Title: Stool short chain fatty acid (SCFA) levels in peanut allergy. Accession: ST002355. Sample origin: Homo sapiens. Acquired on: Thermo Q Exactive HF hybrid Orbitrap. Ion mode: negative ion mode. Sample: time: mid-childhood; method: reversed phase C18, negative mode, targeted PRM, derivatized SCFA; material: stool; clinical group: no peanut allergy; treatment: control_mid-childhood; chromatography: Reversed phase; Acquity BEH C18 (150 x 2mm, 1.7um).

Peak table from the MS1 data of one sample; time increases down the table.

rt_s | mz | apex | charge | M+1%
321 | 227.129 | 9.5e3 | - | -
321 | 382.107 | 8.7e3 | - | -
321 | 215.926 | 6.0e3 | - | -
321 | 224.883 | 5.8e3 | - | -
321 | 194.966 | 5.3e3 | - | -
321 | 336.101 | 9.1e3 | - | -
321 | 238.083 | 6.9e3 | - | -
321 | 347.943 | 5.4e3 | - | -
322 | 365.004 | 7.6e3 | - | -
322 | 306.087 | 6.9e3 | - | -
322 | 240.925 | 5.9e3 | - | -
322 | 165.930 | 5.1e3 | - | -
322 | 175.116 | 1.4e4 | - | -
322 | 367.002 | 6.8e3 | - | -
322 | 163.039 | 6.6e3 | - | -
322 | 274.961 | 5.1e3 | - | -
322 | 328.090 | 1.5e4 | - | -
322 | 166.014 | 6.7e3 | - | -
322 | 226.900 | 5.5e3 | - | -
322 | 301.071 | 6.7e3 | - | -
322 | 237.898 | 6.1e3 | - | -
322 | 177.952 | 6.0e3 | - | -
322 | 181.947 | 5.9e3 | - | -
322 | 365.903 | 5.8e3 | - | -
322 | 238.871 | 5.7e3 | - | -
322 | 287.913 | 5.2e3 | - | -
323 | 296.891 | 7.8e3 | - | -
323 | 323.910 | 6.3e3 | - | -
323 | 333.896 | 6.2e3 | - | -
323 | 284.932 | 5.0e3 | - | -
323 | 248.910 | 6.7e3 | - | -
323 | 190.904 | 5.0e3 | - | -
323 | 244.960 | 7.0e3 | - | -
323 | 489.872 | 6.7e3 | - | -
323 | 276.923 | 5.2e3 | - | -
323 | 422.946 | 5.2e3 | - | -
323 | 248.891 | 5.1e3 | - | -
324 | 469.914 | 6.3e3 | - | -
324 | 151.039 | 5.9e3 | - | -
324 | 396.882 | 9.1e3 | - | -
324 | 239.123 | 6.8e3 | - | -
324 | 214.970 | 6.7e3 | - | -
324 | 160.915 | 5.1e3 | - | -
324 | 308.907 | 5.5e3 | - | -
324 | 271.902 | 5.1e3 | - | -
324 | 196.944 | 5.1e3 | - | -
324 | 199.899 | 1.4e4 | - | -
324 | 240.925 | 5.8e3 | - | -
325 | 182.921 | 1.5e4 | - | -
325 | 342.948 | 8.3e3 | - | -
325 | 318.875 | 6.8e3 | - | -
325 | 280.938 | 6.8e3 | - | -
325 | 295.882 | 6.5e3 | - | -
325 | 172.867 | 5.2e3 | - | -
325 | 231.956 | 5.0e3 | - | -
325 | 248.160 | 6.1e3 | - | -
325 | 433.837 | 6.0e3 | - | -
325 | 359.853 | 5.1e3 | - | -
325 | 173.118 | 6.0e3 | - | -
325 | 192.890 | 5.6e3 | - | -
325 | 222.919 | 5.0e3 | - | -
325 | 336.168 | 9.9e3 | - | -
326 | 207.985 | 6.2e3 | - | -
326 | 423.844 | 6.0e3 | - | -
326 | 163.897 | 5.9e3 | - | -
326 | 207.012 | 8.3e3 | - | -
326 | 271.925 | 5.1e3 | - | -
327 | 421.843 | 6.0e3 | - | -
327 | 154.014 | 5.1e3 | - | -
327 | 199.899 | 1.3e4 | - | -
327 | 179.998 | 8.7e3 | - | -
327 | 351.095 | 7.3e3 | - | -
327 | 166.014 | 6.0e3 | - | -
327 | 190.904 | 5.8e3 | - | -
327 | 453.927 | 5.6e3 | - | -
327 | 226.072 | 5.5e3 | - | -
327 | 207.976 | 5.3e3 | - | -
328 | 322.956 | 1.0e4 | - | -
328 | 262.042 | 7.4e3 | - | -
328 | 240.925 | 6.2e3 | - | -
328 | 321.967 | 5.2e3 | - | -
328 | 216.937 | 5.1e3 | - | -
328 | 320.959 | 1.5e4 | - | -
328 | 338.061 | 8.5e3 | - | -
328 | 354.026 | 6.5e3 | - | -
328 | 250.884 | 5.2e3 | - | -
328 | 368.991 | 1.0e4 | - | -
328 | 180.084 | 8.8e3 | - | -
328 | 225.065 | 7.7e3 | - | -
328 | 395.962 | 5.0e3 | - | -
328 | 260.045 | 2.5e4 | - | -
328 | 360.043 | 8.5e3 | - | -
329 | 179.998 | 1.1e4 | - | -
329 | 360.106 | 6.9e3 | - | -
329 | 284.955 | 6.3e3 | - | -
329 | 256.937 | 5.7e3 | - | -
329 | 189.053 | 5.4e3 | - | -
329 | 198.922 | 6.0e3 | - | -
329 | 445.832 | 5.7e3 | - | -
329 | 294.110 | 1.5e4 | - | -
329 | 196.947 | 1.0e4 | - | -
330 | 231.956 | 5.7e3 | - | -
330 | 160.915 | 5.1e3 | - | -
330 | 174.997 | 2.1e4 | - | -
330 | 180.084 | 1.5e4 | - | -
330 | 181.016 | 1.1e4 | - | -
330 | 316.897 | 6.8e3 | - | -
330 | 186.888 | 6.1e3 | - | -
330 | 356.925 | 5.5e3 | - | -
330 | 166.014 | 7.1e3 | - | -
330 | 195.063 | 8.0e3 | - | -
330 | 166.943 | 7.4e3 | - | -
330 | 380.923 | 5.9e3 | - | -
330 | 217.021 | 5.1e3 | - | -
331 | 279.938 | 1.6e4 | - | -
331 | 336.132 | 8.0e3 | - | -
331 | 173.118 | 5.8e3 | - | -
331 | 318.875 | 5.7e3 | - | -
331 | 160.841 | 5.2e3 | - | -
331 | 277.940 | 2.6e4 | - | -
331 | 199.899 | 1.4e4 | - | -
331 | 392.952 | 1.1e4 | - | -
331 | 249.032 | 8.7e3 | - | -
331 | 359.853 | 6.5e3 | - | -
331 | 332.933 | 5.6e3 | - | -
331 | 390.892 | 5.3e3 | - | -
331 | 324.964 | 1.2e4 | - | -
331 | 283.930 | 5.8e3 | - | -
331 | 365.889 | 1.3e4 | - | -
331 | 333.895 | 8.9e3 | - | -
331 | 434.874 | 6.6e3 | - | -
331 | 348.860 | 5.6e3 | - | -
331 | 308.912 | 5.4e3 | - | -
331 | 177.952 | 5.1e3 | - | -
332 | 218.015 | 2.1e4 | - | -
332 | 280.928 | 1.0e4 | - | -
332 | 237.908 | 5.7e3 | - | -
332 | 154.946 | 5.1e3 | - | -
332 | 174.915 | 2.2e4 | - | -
332 | 366.888 | 6.9e3 | - | -
332 | 483.855 | 5.0e3 | - | -
332 | 200.940 | 5.8e3 | - | -
332 | 233.122 | 5.5e3 | - | -
332 | 174.933 | 5.4e3 | - | -
333 | 306.904 | 7.9e3 | - | -
333 | 339.912 | 6.8e3 | - | -
333 | 151.039 | 6.1e3 | - | -
333 | 240.903 | 5.2e3 | - | -
333 | 294.035 | 2.1e4 | - | -
333 | 314.936 | 1.6e4 | - | -
333 | 314.874 | 6.6e3 | - | -
333 | 259.920 | 6.3e3 | - | -
333 | 384.863 | 5.8e3 | - | -
333 | 295.906 | 5.6e3 | - | -
333 | 181.038 | 2.3e4 | - | -
333 | 180.085 | 1.7e4 | - | -
333 | 182.045 | 1.5e4 | - | -
333 | 199.899 | 1.0e4 | - | -
333 | 301.079 | 9.7e3 | - | -
333 | 179.033 | 8.6e3 | - | -
333 | 232.998 | 8.0e3 | - | -
333 | 316.017 | 6.9e3 | - | -
333 | 165.930 | 6.7e3 | - | -
333 | 158.014 | 6.2e3 | - | -
333 | 189.889 | 5.5e3 | - | -
333 | 334.881 | 5.4e3 | - | -
333 | 377.844 | 5.2e3 | - | -
333 | 244.960 | 5.1e3 | - | -
333 | 190.904 | 5.0e3 | - | -
334 | 363.889 | 5.3e3 | - | -
334 | 279.110 | 2.3e4 | - | -
334 | 174.997 | 2.3e4 | - | -
334 | 182.921 | 1.5e4 | - | -
334 | 400.910 | 7.2e3 | - | -
334 | 314.100 | 6.8e3 | - | -
334 | 276.980 | 6.7e3 | - | -
334 | 276.923 | 6.6e3 | - | -
334 | 163.897 | 5.9e3 | - | -
334 | 189.053 | 5.8e3 | - | -
334 | 155.071 | 5.4e3 | - | -
334 | 388.038 | 1.2e4 | - | -
334 | 304.907 | 1.1e4 | - | -
334 | 342.106 | 8.1e3 | - | -
334 | 231.955 | 6.2e3 | - | -
334 | 184.097 | 5.6e3 | - | -
335 | 318.953 | 8.0e3 | - | -
335 | 379.072 | 7.5e3 | - | -
335 | 225.062 | 7.4e3 | - | -
335 | 199.899 | 1.3e4 | - | -
335 | 333.121 | 6.0e3 | - | -
335 | 481.877 | 5.5e3 | - | -
335 | 342.032 | 1.0e4 | - | -
335 | 382.021 | 8.6e3 | - | -
335 | 261.893 | 6.7e3 | - | -
335 | 209.834 | 6.2e3 | - | -
335 | 460.858 | 5.5e3 | - | -
335 | 207.051 | 5.3e3 | - | -
335 | 492.806 | 5.2e3 | - | -
335 | 180.813 | 7.5e3 | - | -
335 | 223.902 | 7.5e3 | - | -
335 | 324.943 | 6.6e3 | - | -
335 | 228.994 | 6.4e3 | - | -
335 | 283.930 | 6.0e3 | - | -
335 | 271.925 | 5.2e3 | - | -
336 | 196.946 | 9.3e3 | - | -
336 | 345.865 | 5.7e3 | - | -
336 | 280.940 | 5.0e3 | - | -
336 | 182.921 | 1.4e4 | - | -
336 | 248.891 | 5.5e3 | - | -
336 | 199.921 | 5.1e3 | - | -
336 | 375.143 | 8.1e3 | - | -
337 | 244.888 | 5.8e3 | - | -
337 | 265.928 | 5.5e3 | - | -
337 | 339.912 | 6.7e3 | - | -
337 | 342.825 | 5.1e3 | - | -
338 | 329.137 | 1.4e4 | - | -
338 | 438.875 | 7.6e3 | - | -
338 | 272.945 | 6.7e3 | - | -
338 | 160.841 | 5.9e3 | - | -
338 | 253.176 | 8.7e3 | - | -
338 | 323.910 | 6.2e3 | - | -
338 | 198.922 | 5.2e3 | - | -
338 | 346.116 | 3.0e4 | 1 | 20
338 | 408.226 | 1.1e4 | - | -
338 | 194.988 | 9.0e3 | - | -
339 | 174.998 | 2.1e4 | - | -
339 | 336.168 | 7.6e3 | - | -
339 | 235.962 | 6.9e3 | - | -
339 | 249.905 | 6.3e3 | - | -
339 | 433.837 | 5.9e3 | - | -
339 | 395.909 | 1.5e4 | - | -
339 | 369.922 | 5.0e3 | - | -
339 | 182.921 | 1.4e4 | - | -
340 | 171.940 | 6.8e3 | - | -
340 | 173.118 | 6.1e3 | - | -
341 | 365.890 | 1.6e4 | - | -
341 | 385.939 | 9.9e3 | - | -
341 | 314.874 | 7.8e3 | - | -
341 | 292.946 | 7.3e3 | - | -
341 | 469.914 | 8.7e3 | - | -
341 | 158.892 | 8.5e3 | - | -
341 | 320.891 | 8.2e3 | - | -
341 | 333.122 | 6.8e3 | - | -
341 | 297.962 | 2.2e4 | - | -
341 | 298.970 | 1.4e4 | - | -
341 | 366.931 | 1.2e4 | - | -
341 | 182.945 | 9.5e3 | - | -
341 | 187.934 | 8.5e3 | - | -
341 | 165.930 | 7.6e3 | - | -
341 | 243.011 | 6.8e3 | - | -
342 | 277.002 | 3.4e4 | - | -
342 | 279.000 | 2.9e4 | - | -
342 | 181.015 | 1.3e4 | - | -
342 | 254.927 | 1.1e4 | - | -
342 | 180.812 | 1.1e4 | - | -
342 | 261.069 | 1.1e4 | - | -
342 | 338.004 | 1.1e4 | - | -
342 | 332.923 | 1.0e4 | - | -
343 | 450.072 | 3.0e4 | - | -
343 | 174.996 | 2.9e4 | - | -
343 | 317.952 | 2.7e4 | - | -
343 | 300.997 | 2.6e4 | - | -
343 | 197.812 | 2.3e4 | - | -
343 | 399.958 | 2.2e4 | - | -
343 | 442.895 | 1.5e4 | - | -
343 | 187.097 | 1.3e4 | - | -
343 | 343.002 | 2.7e4 | - | -
343 | 321.941 | 2.6e4 | - | -
343 | 235.990 | 1.4e4 | - | -
343 | 347.955 | 1.1e4 | - | -
343 | 196.343 | 2.1e4 | - | -
343 | 337.889 | 2.0e4 | - | -
344 | 297.001 | 2.8e4 | - | -
344 | 174.914 | 2.8e4 | - | -
344 | 150.019 | 2.0e4 | - | -
344 | 391.982 | 2.0e4 | - | -
344 | 448.072 | 3.5e4 | - | -
344 | 340.003 | 2.4e4 | - | -
344 | 336.103 | 2.0e4 | - | -
344 | 180.929 | 1.4e4 | - | -
344 | 333.052 | 3.0e4 | - | -
344 | 333.967 | 2.3e4 | - | -
344 | 432.140 | 2.2e4 | - | -
344 | 407.991 | 2.1e4 | - | -
344 | 250.965 | 2.0e4 | - | -
344 | 301.124 | 1.9e4 | - | -
344 | 294.970 | 1.6e4 | - | -
344 | 181.081 | 1.6e4 | - | -
344 | 304.143 | 1.1e4 | - | -
345 | 431.127 | 3.5e4 | - | -
345 | 294.954 | 2.0e4 | - | -
345 | 328.895 | 1.9e4 | - | -
345 | 471.957 | 1.8e4 | - | -
345 | 303.996 | 1.8e4 | - | -
345 | 484.048 | 1.6e4 | - | -
345 | 350.924 | 1.4e4 | - | -
345 | 374.907 | 3.2e4 | - | -
345 | 178.059 | 1.9e4 | - | -
345 | 393.145 | 2.0e4 | - | -
345 | 188.907 | 1.8e4 | - | -
345 | 322.905 | 1.7e4 | - | -
346 | 289.024 | 3.3e4 | - | -
346 | 273.093 | 2.7e4 | - | -
346 | 164.046 | 2.4e4 | - | -
346 | 343.007 | 2.3e4 | - | -
346 | 264.935 | 2.2e4 | - | -
346 | 430.115 | 2.1e4 | - | -
346 | 281.109 | 1.8e4 | - | -
346 | 179.065 | 1.8e4 | - | -
346 | 200.933 | 1.7e4 | - | -
346 | 338.005 | 1.4e4 | - | -
346 | 266.067 | 2.9e4 | - | -
346 | 323.938 | 2.3e4 | - | -
346 | 452.068 | 1.7e4 | - | -
346 | 413.890 | 1.6e4 | - | -
346 | 236.047 | 1.4e4 | - | -
346 | 241.892 | 1.2e4 | - | -
346 | 347.085 | 3.5e4 | - | -
346 | 151.050 | 3.0e4 | - | -
346 | 322.063 | 2.3e4 | - | -
346 | 224.921 | 2.0e4 | - | -
347 | 282.937 | 2.3e4 | - | -
347 | 258.057 | 1.9e4 | - | -
347 | 307.856 | 2.1e4 | - | -
347 | 191.930 | 1.6e4 | - | -
347 | 316.875 | 1.3e4 | - | -
347 | 160.892 | 1.3e4 | - | -
347 | 181.016 | 1.2e4 | - | -
347 | 292.025 | 1.0e4 | - | -
347 | 174.997 | 2.6e4 | - | -
347 | 282.950 | 1.8e4 | - | -
347 | 154.990 | 1.6e4 | - | -
347 | 321.121 | 1.6e4 | - | -
347 | 367.907 | 1.3e4 | - | -
347 | 352.920 | 1.2e4 | - | -
348 | 263.079 | 1.3e4 | - | -
348 | 488.895 | 1.1e4 | - | -
348 | 429.860 | 1.0e4 | - | -
348 | 290.948 | 3.0e4 | - | -
348 | 399.921 | 1.6e4 | - | -
348 | 373.906 | 1.3e4 | - | -
348 | 384.876 | 1.1e4 | - | -
348 | 232.935 | 3.5e4 | - | -
348 | 292.946 | 2.0e4 | - | -
348 | 405.877 | 1.4e4 | - | -
348 | 309.870 | 1.4e4 | - | -
348 | 411.894 | 1.3e4 | - | -
348 | 201.932 | 1.0e4 | - | -
348 | 350.859 | 9.3e3 | - | -
348 | 336.104 | 9.2e3 | - | -
348 | 273.924 | 9.0e3 | - | -
348 | 333.895 | 8.7e3 | - | -
348 | 208.934 | 3.2e4 | - | -
348 | 214.892 | 1.3e4 | - | -
348 | 182.921 | 1.2e4 | - | -
348 | 245.161 | 8.8e3 | - | -
348 | 222.088 | 8.3e3 | - | -
348 | 309.880 | 7.6e3 | - | -
348 | 333.085 | 6.3e3 | - | -
349 | 165.055 | 1.3e4 | - | -
349 | 237.956 | 8.1e3 | - | -
349 | 312.936 | 1.1e4 | - | -
349 | 199.939 | 9.8e3 | - | -
349 | 242.876 | 9.0e3 | - | -
349 | 339.885 | 8.0e3 | - | -
349 | 312.084 | 6.9e3 | - | -
349 | 196.943 | 6.8e3 | - | -
349 | 325.907 | 6.3e3 | - | -
349 | 366.888 | 6.2e3 | - | -
349 | 172.941 | 3.3e4 | - | -
349 | 199.899 | 1.0e4 | - | -
349 | 443.832 | 6.3e3 | - | -
350 | 369.861 | 1.2e4 | - | -
350 | 171.019 | 7.5e3 | - | -
350 | 296.125 | 6.1e3 | - | -
350 | 277.095 | 1.8e4 | - | -
350 | 293.885 | 1.4e4 | - | -
350 | 355.856 | 7.7e3 | - | -
350 | 196.885 | 6.6e3 | - | -
350 | 154.014 | 6.0e3 | - | -
350 | 489.872 | 5.0e3 | - | -
350 | 250.145 | 1.0e4 | - | -
350 | 489.830 | 8.2e3 | - | -
350 | 156.987 | 6.8e3 | - | -
350 | 248.891 | 5.2e3 | - | -
350 | 488.829 | 1.3e4 | - | -
350 | 375.844 | 1.1e4 | - | -
350 | 232.998 | 1.0e4 | - | -
350 | 186.888 | 5.4e3 | - | -
350 | 380.923 | 5.0e3 | - | -
351 | 282.073 | 1.9e4 | - | -
351 | 356.831 | 1.1e4 | - | -
351 | 179.034 | 5.8e3 | - | -
351 | 187.873 | 5.7e3 | - | -
351 | 158.014 | 5.7e3 | - | -
351 | 250.047 | 2.9e4 | - | -
351 | 301.031 | 7.4e3 | - | -
351 | 216.937 | 5.5e3 | - | -
351 | 264.910 | 5.0e3 | - | -
351 | 161.893 | 6.1e3 | - | -
